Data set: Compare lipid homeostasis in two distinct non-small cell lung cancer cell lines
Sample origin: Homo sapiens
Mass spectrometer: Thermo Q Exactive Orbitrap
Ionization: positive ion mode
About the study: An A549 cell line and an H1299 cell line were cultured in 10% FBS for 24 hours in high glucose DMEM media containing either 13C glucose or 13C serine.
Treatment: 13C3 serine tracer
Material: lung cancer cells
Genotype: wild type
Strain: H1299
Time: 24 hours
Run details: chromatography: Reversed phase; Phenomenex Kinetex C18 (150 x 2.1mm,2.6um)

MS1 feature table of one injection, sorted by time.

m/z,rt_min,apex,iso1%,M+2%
698.595,19.44,1.9e5,-,-
843.781,19.44,1.8e5,59,-
846.755,19.45,1.3e6,67,-
647.633,19.46,5.5e5,50,-
698.665,19.46,3.7e5,47,-
666.647,19.47,6.2e5,-,-
540.503,19.47,5.2e5,-,-
663.628,19.47,3.2e5,40,-
697.592,19.48,2.9e5,-,-
812.765,19.50,1.4e6,-,-
959.885,19.50,2.2e5,40,-
929.777,19.51,2.7e5,-,-
541.507,19.51,2.0e5,-,-
811.749,19.53,2.2e5,-,-
809.743,19.54,3.3e5,-,-
819.774,19.57,1.9e5,-,-
808.739,19.58,5.9e5,-,-
928.773,19.58,3.8e5,-,-
854.798,19.58,2.9e5,-,-
927.820,19.58,2.8e5,-,-
821.781,19.58,1.9e5,63,75
876.801,19.59,2.7e5,82,-
577.519,19.60,5.0e5,-,-
853.795,19.61,1.5e6,-,-
724.681,19.61,1.1e6,42,11
898.884,19.61,3.9e5,-,-
551.503,19.61,3.0e5,-,-
885.842,19.61,2.9e5,-,-
729.637,19.61,2.6e5,46,-
926.817,19.62,4.7e5,-,-
901.894,19.62,4.5e5,-,-
887.847,19.62,4.1e5,-,-
533.529,19.62,2.3e5,-,-
909.922,19.62,2.3e5,74,-
954.848,19.62,1.8e5,67,-
895.874,19.64,6.6e5,68,84
858.750,19.64,1.8e5,-,-
891.861,19.64,8.3e5,75,96
889.854,19.64,6.4e5,90,-
689.644,19.64,4.8e5,49,11
